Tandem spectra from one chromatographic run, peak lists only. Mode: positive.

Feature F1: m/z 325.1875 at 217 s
125.9987:34
137.0428:49
151.0618:65
195.1301:32
207.1300:53
208.1369:68
219.1315:35
239.0752:49
265.0767:30
266.1250:32
277.2122:76
305.2091:738
306.0994:34
306.2100:168
323.1347:68
323.1679:117
323.2204:1000
325.1865:147

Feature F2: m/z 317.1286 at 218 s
91.0230:170
118.0395:27
120.0176:35
130.0405:31
145.0497:97
146.0352:181
155.0365:141
156.0469:68
172.0406:38
172.0650:179
173.0490:363
174.0509:41
182.0500:39
184.0418:28
199.0538:75
200.0630:879
201.0646:135
210.0737:38
212.0641:29
225.0601:103
226.0671:676
227.0711:91
239.0756:198
240.0763:30
288.0979:27
315.1401:40
317.1281:1000

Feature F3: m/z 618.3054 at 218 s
95.0181:59
130.0242:60
157.0630:72
161.9977:69
163.0886:71
175.0760:53
177.0113:88
179.0281:153
191.0871:55
209.0987:241
229.1791:49
233.0423:45
275.1860:121
289.9319:42
293.1987:1000
294.2006:219
299.1307:219
308.0791:161
331.9431:42
333.1734:52
351.9508:67
368.2126:92
393.9650:119
413.9750:55
415.9663:90
453.2375:127
454.2370:68
455.9828:129
457.9810:47
471.2468:91
475.9924:128
477.9859:276
525.2601:45
540.0038:789
541.0085:47
558.0146:226

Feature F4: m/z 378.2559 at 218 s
87.0121:87
105.0407:98
108.0154:105
110.0370:93
144.0218:82
187.0693:109
203.1592:139
206.0685:72
206.1696:108
216.0761:101
224.0774:167
225.0831:268
249.0498:108
250.0567:132
251.0658:222
274.2032:432
292.2147:1000
293.2166:196
297.0855:74
301.1068:79
302.1146:274
319.1003:93
319.1407:72
330.1120:280
332.1283:145
344.2487:90
358.1093:90
359.1119:73
360.2458:120
361.1108:187
361.2491:71
362.2595:244
376.1224:125
376.1758:202
376.2283:99
378.2552:822

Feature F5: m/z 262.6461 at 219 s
93.0404:72
95.0292:86
95.0551:101
105.0409:141
107.0566:143
109.0731:85
116.9571:58
119.0572:58
122.0316:58
124.9918:66
127.0060:1000
133.0742:94
135.0883:67
145.0750:118
146.0380:74
147.0926:99
152.0169:63
161.0713:59
165.0277:62
171.0007:124
179.0433:88
186.0845:386
190.0379:71
201.0919:80
202.0997:109
204.0518:79
206.0655:84
219.0762:82
230.0782:117
233.0943:214
235.1095:62
245.0935:73
247.1134:65
248.1162:62
260.1115:65
261.1243:197

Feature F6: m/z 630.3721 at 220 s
70.0310:134
76.0076:110
86.0644:952
133.0356:425
169.1104:499
170.1136:113
171.0905:440
172.0499:111
183.1279:516
197.1084:382
211.1244:439
220.1190:150
243.1258:127
246.1290:647
271.1272:209
283.1528:154
310.2014:148
311.1603:399
312.1650:154
324.2186:182
338.1961:251
339.1937:168
368.1845:788
369.1843:106
422.2347:248
435.2566:206
439.2611:724
450.2296:186
456.2761:611
457.2798:274
467.2587:1000
468.2622:309
534.3190:197
564.3099:264
565.3129:115
628.3568:113

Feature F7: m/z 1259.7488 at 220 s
169.1107:76
183.1289:48
211.1266:80
246.1270:50
271.1267:44
311.1593:103
324.2149:57
368.1847:71
422.2336:90
439.2609:155
440.2614:34
450.2311:63
456.2761:1000
457.2788:229
458.2822:48
467.2566:355
468.2584:83
506.3338:38
534.3264:120
535.3295:45
648.3704:40
705.3942:189
706.3969:79
726.4189:65
776.4740:42
787.4401:34
804.4650:296
805.4705:126
806.4726:40
922.5431:155
923.5469:73

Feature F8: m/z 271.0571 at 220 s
93.0380:51
95.0555:62
105.0419:66
107.0566:64
109.0731:94
110.0415:59
119.0569:90
120.0161:58
123.0535:55
127.0047:48
133.0769:82
135.0562:55
135.0887:65
137.0387:70
141.0407:70
149.0715:51
159.0911:60
164.1251:48
167.0379:312
168.0450:53
169.0534:86
171.0347:70
181.0526:71
183.0296:70
185.0491:219
195.0350:411
196.0390:98
199.0454:52
205.0884:47
209.0972:60
213.0463:126
225.0475:365
226.0515:51
241.0776:50
243.0588:1000
255.0833:67

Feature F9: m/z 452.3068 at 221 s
83.0539:23
95.0293:41
110.0427:376
111.0492:36
112.0580:23
156.0528:365
157.0593:39
204.1537:11
239.0721:13
388.2866:16
391.2860:28
406.2990:341
407.3014:107
408.3135:44
434.2963:16
452.3065:1000

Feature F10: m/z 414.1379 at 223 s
130.0384:25
170.0568:36
240.1424:109
251.0661:25
252.1425:42
258.1181:22
258.1711:43
264.1442:65
277.0848:91
278.0882:64
295.0956:291
296.0995:92
298.1520:211
299.1548:52
304.0971:46
305.0805:50
306.0862:74
307.0876:23
320.0895:40
321.0992:32
323.1414:32
386.1416:746
387.1457:231
397.1349:241
397.2014:25
398.1383:73
412.2636:70
414.1378:1000

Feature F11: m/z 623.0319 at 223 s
331.9451:89
351.9493:54
393.9608:145
413.9703:83
415.9672:99
455.9810:115
457.9811:55
475.9869:168
477.9836:281
540.0034:753
541.0063:62
558.0169:169
623.0310:1000

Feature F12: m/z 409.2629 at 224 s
94.0332:87
95.0562:97
110.0435:110
120.0536:157
139.0838:105
167.0610:124
178.0674:107
178.1001:92
185.0702:97
194.1328:100
196.1106:125
208.1161:100
223.1167:95
233.0990:122
240.1427:948
244.1422:98
252.1420:242
254.1546:118
262.0862:101
264.1436:793
281.1353:144
295.0959:201
298.1531:690
299.1596:105
304.0956:102
323.1475:244
341.1559:132
347.1432:87
373.2361:341
386.1410:270
391.2480:925
392.2433:354
393.2580:94
407.1964:146
407.2307:157
409.2629:1000

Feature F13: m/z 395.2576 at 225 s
86.0651:94
97.0110:158
111.0272:117
120.0173:137
121.0011:114
122.0323:85
126.0640:155
140.0421:84
146.0379:114
161.0744:93
164.0848:561
165.0840:210
177.0835:152
179.0945:143
182.1318:111
189.0808:115
201.0791:85
205.1136:106
207.0944:205
209.1460:375
223.0949:83
234.1288:172
235.1341:105
245.1484:154
274.2027:116
277.1196:103
289.2141:179
292.2143:183
299.2025:118
317.2074:291
335.2220:1000
336.2260:166
356.1940:113
359.0901:83
393.1543:108
393.2099:772

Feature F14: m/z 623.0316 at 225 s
289.9315:60
290.9170:40
307.1393:70
331.9410:54
351.9489:79
393.9631:164
413.9708:115
415.9654:104
455.9816:154
457.9807:42
475.9889:179
477.9864:338
540.0038:810
541.0074:95
558.0150:284
623.0315:1000

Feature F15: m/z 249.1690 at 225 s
79.0217:60
81.0375:201
91.0232:78
105.0402:77
106.0570:41
107.0570:31
109.0364:177
111.0164:45
117.0425:44
119.0576:67
123.0545:32
125.0327:42
131.0595:49
133.0755:44
137.0341:1000
137.0693:35
138.0389:83
143.0594:42
145.0762:33
147.0555:30
147.0922:51
151.0518:106
161.0718:45
185.1125:31
203.1995:36
229.2165:63
246.2246:33
247.2289:231

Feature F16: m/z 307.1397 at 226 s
81.0369:56
93.0379:91
95.0532:79
105.0403:75
107.0555:106
109.0697:102
110.0477:60
110.9472:58
120.0522:64
130.0386:86
132.0551:53
135.0688:70
136.0473:64
149.0792:57
155.0386:54
157.0794:50
159.0073:68
159.0717:51
160.0548:51
164.0904:72
167.0149:53
172.0518:51
188.0500:51
193.1500:210
203.0153:64
207.0749:56
223.0853:99
241.0973:161
259.1064:301
260.1161:86
261.0958:50
267.0722:70
285.0940:67
288.1447:51
305.1569:114
307.1386:1000

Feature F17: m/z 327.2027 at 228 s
91.0230:51
95.0565:55
110.0396:31
135.0526:36
147.0939:32
175.0891:32
324.1261:115
325.1305:1000
327.2026:181

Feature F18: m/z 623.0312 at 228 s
329.9484:46
331.9429:73
351.9490:55
353.2194:40
393.9614:152
413.9670:88
415.9638:87
455.9821:141
457.9798:51
475.9899:144
477.9849:275
540.0026:805
541.0045:90
558.0145:235
623.0318:1000

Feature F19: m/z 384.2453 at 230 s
97.0098:13
109.0729:8
111.0257:13
147.0314:13
152.0842:19
162.0664:19
163.0632:11
177.0813:47
178.0858:10
187.0664:14
193.0766:18
195.0936:104
196.0972:14
199.0795:82
200.0851:13
205.0780:38
213.1045:18
219.1325:12
223.0908:38
226.1017:12
227.1077:10
231.1317:9
272.1882:13
274.0696:9
287.1967:14
290.1979:10
292.0946:8
305.2094:9
315.1955:37
316.1995:10
333.2081:55
334.2132:14
351.2176:10
382.2281:13
382.2860:16
384.2459:1000

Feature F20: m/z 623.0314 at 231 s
289.9285:39
331.9415:99
351.9510:44
353.9471:45
393.9608:170
395.9582:49
413.9700:130
415.9646:87
455.9802:144
457.9816:41
475.9910:165
477.9856:284
540.0035:774
541.0067:86
558.0135:280
623.0316:1000

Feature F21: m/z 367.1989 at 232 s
81.0374:53
105.0392:51
107.0554:60
110.0417:35
110.0716:46
119.0590:37
122.0331:38
146.0331:39
151.0866:49
160.0834:49
188.0866:36
189.0844:39
193.1036:47
195.0925:81
207.0915:43
217.1159:36
223.0940:36
227.0811:38
239.0792:82
249.1319:43
250.0827:40
257.0913:49
269.0760:58
275.1051:54
278.1571:62
307.1740:39
320.1280:54
321.1074:35
331.1848:49
347.1871:48
349.1072:50
351.1701:77
365.1819:124
365.2129:111
365.2810:43
367.1994:1000

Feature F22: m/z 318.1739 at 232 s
248.0917:12
260.0920:390
261.0975:114
262.1038:18
318.1738:1000

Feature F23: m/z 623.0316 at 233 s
331.9427:54
351.9490:69
353.9448:43
393.9608:141
413.9713:84
415.9642:88
455.9820:143
457.9782:50
475.9882:155
477.9847:322
540.0027:787
541.0063:99
558.0142:238
623.0316:1000

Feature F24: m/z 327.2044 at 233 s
95.0550:34
120.0532:179
122.0329:223
135.0420:76
136.0501:119
178.1013:1000
179.1034:122
295.1673:38
325.1839:40
327.2014:79

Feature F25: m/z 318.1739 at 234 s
121.0741:25
123.0540:26
136.0535:18
248.0914:21
260.0922:488
261.0971:143
262.1025:24
318.1741:1000

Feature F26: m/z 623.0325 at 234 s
289.9338:48
329.9489:38
331.9441:93
351.9499:51
353.9455:40
393.9648:145
395.9619:43
413.9703:120
415.9645:85
455.9826:146
457.9778:56
475.9894:159
477.9849:277
478.9754:42
540.0040:795
541.0073:92
558.0143:243
623.0326:1000

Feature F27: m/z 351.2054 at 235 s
91.0228:58
93.0406:50
95.0560:93
100.0844:46
105.0412:77
106.0370:50
109.0739:37
119.0565:46
133.0768:58
137.0718:49
145.0755:51
157.0664:44
159.0960:48
160.0579:36
167.0444:55
175.0939:47
182.1012:37
184.0540:39
189.1020:36
199.1273:36
221.0942:39
236.1543:38
265.0902:41
267.1153:43
275.1560:37
289.1273:53
289.1835:50
291.1429:57
293.1282:56
296.0810:42
308.1278:47
308.2049:61
333.1629:41
349.1918:129
349.2295:66
351.2034:1000

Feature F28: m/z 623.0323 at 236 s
290.9142:48
331.9419:88
351.9505:80
353.9455:42
393.9636:183
413.9699:121
415.9680:99
455.9817:148
457.9795:64
475.9906:155
477.9840:293
540.0034:863
541.0053:101
558.0125:259
623.0314:1000

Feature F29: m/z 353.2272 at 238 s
97.0099:81
105.0415:82
111.0253:207
121.0748:96
123.0310:95
134.0711:84
135.0317:133
144.0562:83
147.0297:117
149.0448:77
150.0544:144
163.0637:156
164.0840:447
165.0827:259
177.0804:228
179.0965:210
189.0809:200
195.0930:277
205.1131:181
206.0265:163
207.0939:238
219.1305:228
221.1469:155
246.2043:145
265.0809:152
274.2020:406
275.2036:95
289.2141:210
299.1981:143
305.1070:86
317.2122:668
318.2137:230
333.1143:164
335.2203:1000
336.2267:140
351.2040:281

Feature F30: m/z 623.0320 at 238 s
331.9417:78
351.9510:63
353.9447:60
393.9633:152
413.9695:130
415.9658:118
455.9816:164
457.9769:42
475.9859:137
477.9849:312
478.9810:53
540.0040:926
541.0040:98
558.0159:282
623.0311:1000

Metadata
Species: Chlorophyllum olivieri
Acquired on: impact HD
This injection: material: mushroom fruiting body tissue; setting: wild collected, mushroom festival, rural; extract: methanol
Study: Mount Pisgah Mushrooms 2019 Samples
Tags: Mushrooms, Mount Pisgah
